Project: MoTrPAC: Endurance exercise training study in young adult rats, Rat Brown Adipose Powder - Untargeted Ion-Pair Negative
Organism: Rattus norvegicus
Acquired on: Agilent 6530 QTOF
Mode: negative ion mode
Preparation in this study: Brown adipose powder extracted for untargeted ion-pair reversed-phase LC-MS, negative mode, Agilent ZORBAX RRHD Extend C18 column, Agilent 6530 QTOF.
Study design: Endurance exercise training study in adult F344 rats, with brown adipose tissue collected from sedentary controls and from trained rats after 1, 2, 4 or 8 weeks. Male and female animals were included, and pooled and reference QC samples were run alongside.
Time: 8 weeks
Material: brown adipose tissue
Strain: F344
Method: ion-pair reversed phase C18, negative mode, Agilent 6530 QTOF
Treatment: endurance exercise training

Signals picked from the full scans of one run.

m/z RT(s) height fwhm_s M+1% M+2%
161.914 675 4.2e3 23 - -
996.009 675 3.8e3 4 - -
966.002 675 2.5e3 4 - -
1042.222 675 2.2e3 5 38 -
100.934 676 9.0e3 12 - -
128.950 676 3.1e3 11 - -
226.995 677 4.3e3 6 - -
62.988 677 3.3e3 13 - -
125.983 677 3.2e3 12 - -
112.986 677 2.2e3 11 - -
561.540 677 2.2e3 8 - -
1124.085 678 1.1e4 9 48 32
1146.069 678 4.0e3 10 51 -
1109.123 678 2.9e3 7 49 40
99.926 678 2.9e3 15 - -
1127.095 679 6.1e3 6 34 60
1082.168 679 4.1e3 5 87 -
1093.662 679 3.6e3 3 42 -
1131.104 679 3.6e3 5 36 -
1149.077 679 3.2e3 6 - -
546.074 679 2.4e3 7 59 -
1153.085 679 2.3e3 6 66 41
1104.149 679 2.2e3 5 74 -
867.045 682 3.3e3 6 - -
940.618 682 2.5e3 4 74 -
1014.150 682 2.3e3 6 48 35
1058.983 682 2.2e3 6 30 -
1149.976 683 7.9e3 7 35 18
889.026 683 3.8e3 6 33 -
999.317 683 3.2e3 6 35 -
974.004 683 3.1e3 5 27 -
1084.295 683 2.2e3 6 48 -
1182.628 683 2.1e3 3 100 -
852.141 684 4.6e3 6 30 16
399.322 687 4.8e3 10 28 -
415.211 687 3.8e3 6 - -
549.169 688 2.7e3 7 - -
402.297 689 5.6e3 8 25 -
937.059 690 6.4e3 6 36 17
915.078 690 5.7e3 6 32 15
852.083 690 5.4e3 6 - -
1022.036 690 4.8e3 6 31 18
339.302 690 3.6e3 9 21 -
226.995 690 3.0e3 15 - -
1107.015 690 2.9e3 7 - -
432.182 690 2.6e3 8 - -
1191.989 690 2.6e3 6 40 26
366.266 692 9.6e3 7 26 -
967.055 692 2.7e3 5 25 -
882.078 692 2.6e3 6 24 -
369.240 692 2.4e3 7 - -
797.102 692 2.2e3 8 - -
712.124 693 3.0e3 6 - -
637.285 694 2.7e3 5 34 -
818.013 696 2.7e3 9 65 -
231.944 697 5.1e3 38 - -
343.260 698 2.7e3 7 - -
1122.187 699 4.6e3 6 54 27
1144.169 699 2.2e3 7 40 -
168.990 701 8.2e3 5 - -
477.184 701 8.1e3 5 - -
784.149 704 5.0e3 6 42 -
357.312 704 3.6e3 8 26 -
465.229 707 3.5e3 4 26 -
485.334 707 3.2e3 8 - -
474.192 707 2.1e3 11 - -
725.116 709 2.4e3 11 58 -
822.133 710 3.2e3 5 - -
259.001 710 2.8e3 7 - -
571.854 715 8.1e3 32 - -
826.787 715 6.3e3 30 - -
244.986 715 6.0e3 9 - -
180.990 715 3.5e3 9 - -
741.809 718 7.2e3 31 9 -
509.190 718 2.6e3 10 - -
316.921 719 7.3e3 47 - -
343.260 719 4.4e3 8 - -
656.831 720 8.4e3 32 - -
401.899 721 9.3e3 37 - -
1081.719 721 4.7e3 26 - -
357.312 721 4.2e3 7 26 -
1166.697 721 3.3e3 18 - -
486.876 722 1.0e4 33 - -
911.764 723 5.3e3 29 - -
996.741 723 5.2e3 28 - -
432.271 725 6.0e3 8 40 -
1075.703 725 2.7e3 5 - -
905.747 726 3.9e3 5 - -
143.991 726 3.2e3 6 - -
990.725 726 3.0e3 7 - -
463.015 727 5.7e3 9 - -
383.985 727 4.8e3 11 - -
465.987 727 4.7e3 6 - -
480.860 727 4.6e3 23 - -
545.017 727 2.2e3 11 - -
299.007 728 8.1e3 8 - -
381.010 728 8.0e3 10 14 -
222.953 728 6.5e3 13 - -
301.982 728 4.6e3 13 - -
539.000 728 3.1e3 6 - -
468.963 728 2.3e3 11 - -
644.091 728 2.2e3 21 - -
219.978 729 9.0e3 11 - -
374.993 729 8.4e3 6 16 -
456.997 729 4.3e3 9 - -
377.968 729 4.2e3 8 - -
459.971 729 2.7e3 9 - -
899.730 729 2.5e3 17 - -
808.030 729 2.4e3 11 - -
836.150 730 7.2e3 6 33 12
644.797 730 4.6e3 12 - -
380.942 730 2.5e3 7 - -
858.131 730 2.4e3 6 - -
310.905 731 6.5e3 17 - -
729.776 731 3.4e3 13 - -
984.708 731 2.7e3 19 - -
814.753 732 3.2e3 16 - -
389.866 732 2.3e3 9 - -
559.821 733 3.8e3 12 - -
474.843 733 3.0e3 11 - -
343.261 733 2.2e3 6 - -
395.883 735 6.8e3 21 - -
389.242 735 4.5e3 8 - -
119.036 735 2.7e3 8 - -
234.977 736 2.3e3 25 - -
243.900 736 2.3e3 19 - -
430.330 737 4.2e3 7 26 -
650.815 738 4.7e3 54 - -
565.838 739 5.2e3 41 - -
386.230 739 2.9e3 6 - -
276.993 740 2.4e3 9 - -
210.150 742 8.9e3 5 11 -
408.056 742 5.4e3 6 - -
735.793 742 4.8e3 16 - -
990.724 743 2.9e3 15 - -
410.052 743 2.3e3 5 - -
311.121 743 2.1e3 4 - -
924.127 747 4.1e3 7 - -
850.165 747 3.5e3 8 41 -
748.154 747 2.5e3 5 - -
833.133 747 2.1e3 6 - -
414.261 748 1.1e4 6 30 -
1009.104 748 2.9e3 6 25 -
405.228 748 2.8e3 5 - -
1003.086 748 2.7e3 6 - -
839.149 748 2.6e3 5 - -
1179.058 749 2.3e3 7 - -
1094.081 749 2.2e3 7 - -
918.111 749 2.2e3 7 44 -
1160.679 754 2.7e3 25 - -
1075.702 755 3.2e3 56 - -
294.985 755 2.6e3 5 - -
645.024 755 2.6e3 9 - -
517.012 755 2.3e3 9 - -
820.770 756 4.9e3 48 - -
495.029 756 2.5e3 15 - -
611.021 756 2.4e3 12 - -
613.021 757 3.0e3 10 - -
514.284 758 7.7e3 5 30 -
567.017 758 2.6e3 7 - -
512.269 759 6.1e3 6 41 -
557.030 759 2.3e3 15 - -
599.261 759 2.2e3 6 - -
454.051 760 3.3e3 5 - -
484.376 760 2.9e3 8 - -
565.024 760 2.3e3 13 - -
475.025 761 2.5e3 10 - -
619.035 761 2.5e3 10 - -
395.149 761 2.5e3 108 - -
465.019 761 2.4e3 15 - -
661.028 762 2.2e3 8 - -
161.914 764 2.9e3 77 - -
571.038 764 2.3e3 7 - -
451.023 764 2.3e3 15 - -
593.023 765 3.4e3 6 - -
373.011 765 2.7e3 45 - -
659.035 766 3.3e3 16 - -
681.038 766 2.1e3 18 - -
465.012 767 2.4e3 5 - -
581.026 768 3.1e3 9 - -
703.034 769 2.8e3 8 - -
447.024 769 2.4e3 26 - -
864.180 771 5.4e3 7 26 -
405.016 771 2.8e3 22 - -
467.020 771 2.6e3 27 - -
599.022 772 3.7e3 28 - -
423.010 772 3.3e3 22 - -
723.033 772 3.0e3 10 - -
669.032 772 2.8e3 9 - -
425.339 772 2.7e3 8 - -
441.005 772 2.5e3 9 - -
431.288 772 2.5e3 8 - -
427.022 772 2.3e3 25 - -
483.023 773 2.6e3 24 - -
423.015 773 2.3e3 8 - -
363.008 773 2.2e3 35 - -
705.035 774 3.2e3 17 - -
644.036 774 2.3e3 10 - -
465.019 775 3.4e3 12 - -
725.030 775 2.8e3 12 - -
400.246 775 2.6e3 6 - -
795.052 775 2.2e3 16 - -
413.008 776 2.7e3 45 - -
771.041 776 2.4e3 9 - -
628.038 776 2.3e3 14 - -
523.023 777 3.8e3 19 - -
419.012 777 2.8e3 7 - -
445.016 777 2.7e3 18 - -
562.026 777 2.4e3 14 - -
503.018 778 3.8e3 35 - -
437.015 779 3.5e3 27 - -
711.042 779 3.2e3 15 52 -
433.012 779 2.8e3 32 - -
449.020 779 2.6e3 19 - -
558.328 780 7.3e3 6 29 -
577.028 780 5.7e3 70 - -
561.030 780 4.9e3 31 - -
428.276 780 3.8e3 7 - -
555.354 780 3.2e3 4 - -
769.049 780 2.5e3 10 - -
499.018 781 4.5e3 46 38 -
660.037 781 2.4e3 18 - -
527.024 782 4.7e3 57 - -
451.016 782 2.7e3 25 - -
789.031 782 2.6e3 8 45 -
407.011 782 2.2e3 32 - -
425.011 782 2.1e3 22 - -
525.026 783 4.0e3 34 - -
435.011 783 2.8e3 52 - -
391.005 783 2.6e3 53 - -
501.023 784 4.8e3 35 - -
585.032 784 4.1e3 24 - -
603.030 784 3.9e3 20 - -
441.005 784 3.1e3 34 - -
479.019 784 3.1e3 49 - -
646.033 784 2.6e3 17 - -
429.013 784 2.3e3 41 - -
519.022 785 6.1e3 49 - -
469.018 785 3.7e3 16 - -
447.019 785 3.0e3 27 - -
343.260 785 3.0e3 7 - -
461.018 785 3.0e3 39 - -
431.013 785 2.5e3 16 - -
542.333 785 2.2e3 4 - -
606.043 785 2.1e3 12 - -
143.108 786 5.0e3 5 - -
545.026 786 5.0e3 38 43 -
401.338 786 3.2e3 7 - -
459.006 786 3.1e3 25 - -
332.183 786 2.7e3 5 - -
827.039 786 2.4e3 14 - -
427.011 786 2.2e3 19 - -
588.035 786 2.2e3 25 - -
251.096 787 8.1e3 5 - -
385.271 787 4.2e3 7 - -
660.043 787 2.2e3 14 - -
591.032 788 5.2e3 52 - -
849.051 788 2.8e3 33 - -
419.004 788 2.8e3 20 - -
425.012 788 2.6e3 11 - -
578.031 788 2.5e3 58 - -
543.026 789 5.0e3 48 40 -
513.023 789 4.9e3 42 - -
497.022 789 4.7e3 30 - -
553.026 789 4.6e3 27 - -
529.026 789 4.6e3 30 - -
467.014 789 4.0e3 44 - -
511.025 789 3.9e3 10 39 -
731.045 789 3.5e3 21 - -
520.023 789 2.3e3 18 - -
579.030 790 5.9e3 31 40 -
531.022 790 5.5e3 60 - -
475.016 790 3.3e3 37 - -
439.010 790 3.2e3 25 - -
445.011 790 3.1e3 29 - -
594.031 790 2.9e3 27 - -
556.023 790 2.4e3 11 - -
378.154 791 5.9e3 5 - -
687.042 791 5.0e3 22 - -
473.010 791 4.8e3 45 - -
535.021 791 4.3e3 34 - -
375.179 791 3.6e3 5 - -
507.025 791 3.4e3 27 - -
463.014 791 3.2e3 31 - -
453.014 791 2.8e3 27 - -
537.020 792 6.8e3 54 44 -
551.028 792 6.7e3 44 - -
505.015 792 6.5e3 48 - -
571.029 792 4.5e3 46 42 -
455.014 792 4.2e3 52 - -
652.033 792 2.5e3 8 - -
853.038 792 2.1e3 15 - -
595.029 793 6.5e3 42 - -
593.030 793 6.3e3 41 - -
581.023 793 5.8e3 61 - -
607.034 793 5.5e3 51 - -
533.027 793 4.9e3 34 - -
509.017 793 4.2e3 37 - -
773.038 793 3.9e3 17 - -
769.041 793 3.8e3 20 - -
401.006 793 3.1e3 42 - -
656.041 793 2.9e3 9 - -
598.036 793 2.9e3 33 - -
443.008 793 2.5e3 29 - -
374.997 793 2.1e3 39 - -
547.026 794 5.9e3 38 - -
563.024 794 5.6e3 66 51 103
559.025 794 5.1e3 47 - -
575.029 794 4.9e3 54 - -
477.018 794 4.3e3 38 - -
511.018 794 4.3e3 49 - -
795.039 794 3.7e3 21 - -
793.043 794 3.3e3 27 - -
662.041 794 2.9e3 31 - -
532.025 794 2.3e3 36 - -
574.026 794 2.3e3 32 - -
871.054 794 2.2e3 5 - -
583.031 795 7.0e3 37 - -
627.031 795 6.3e3 69 - -
677.035 795 6.3e3 63 - -
599.025 795 6.1e3 53 - -
617.026 795 5.8e3 61 49 -
585.023 795 4.8e3 20 41 -
497.018 795 4.5e3 22 - -
491.011 795 4.3e3 43 - -
485.014 795 3.9e3 33 - -
471.015 795 3.1e3 34 - -
612.031 795 3.0e3 14 - -
680.040 795 3.0e3 21 - -
381.002 795 2.6e3 22 - -
650.038 795 2.6e3 13 - -
427.006 795 2.2e3 27 - -
613.026 796 6.4e3 63 - -
615.029 796 6.2e3 45 - -
629.034 796 6.0e3 45 - -
465.010 796 3.7e3 23 - -
620.033 796 3.1e3 19 - -
644.031 796 3.0e3 24 - -
421.010 796 2.7e3 28 - -
390.998 796 2.5e3 11 - -
484.253 796 2.3e3 4 - -
863.065 796 2.2e3 12 - -
601.029 797 7.4e3 47 - -
659.037 797 6.0e3 33 - -
567.021 797 5.9e3 54 - -
487.018 797 5.6e3 53 - -
721.040 797 5.3e3 62 - -
539.025 797 4.5e3 33 - -
535.016 797 4.4e3 16 - -
787.044 797 4.0e3 28 - -
481.014 797 3.4e3 33 - -
507.016 797 3.4e3 17 - -
827.052 797 3.0e3 45 - -
433.008 797 2.9e3 24 - -
580.031 797 2.8e3 39 - -
867.047 797 2.7e3 24 - -
552.025 797 2.5e3 25 - -
865.055 797 2.4e3 16 - -
569.024 798 7.5e3 44 34 -
633.032 798 7.1e3 51 - -
657.037 798 6.7e3 55 - -
589.031 798 5.9e3 45 - -
631.027 798 5.9e3 62 - -
573.018 798 5.7e3 30 - -
489.012 798 3.9e3 32 - -
628.038 798 3.1e3 16 - -
447.011 798 2.8e3 26 - -
853.053 798 2.8e3 26 - -
806.043 798 2.3e3 11 - -
562.034 798 2.3e3 28 - -
643.034 799 5.7e3 59 - -
673.038 799 5.5e3 55 53 -
649.025 799 5.3e3 36 - -
635.034 799 5.2e3 51 - -
653.037 799 4.8e3 56 - -
541.022 799 4.7e3 29 - -
483.011 799 4.1e3 18 - -
652.041 799 3.9e3 18 - -
457.011 799 3.7e3 31 - -
525.015 799 3.5e3 33 - -
616.032 799 3.4e3 49 - -
471.010 799 3.3e3 30 - -
592.035 799 2.6e3 34 - -
873.057 799 2.5e3 28 - -
423.007 799 2.4e3 15 - -
407.004 799 2.4e3 16 - -
752.046 799 2.4e3 9 - -
881.052 799 2.2e3 28 - -
549.020 800 6.6e3 54 - -
647.035 800 6.2e3 42 - -
605.027 800 5.6e3 50 49 -
727.035 800 5.5e3 63 - -
515.016 800 5.0e3 33 34 88
803.048 800 4.3e3 45 - -
809.048 800 4.0e3 49 - -
813.050 800 3.8e3 46 - -
493.020 800 3.8e3 44 - -
829.054 800 3.3e3 50 - -
855.055 800 3.0e3 41 - -
588.031 800 3.0e3 5 - -
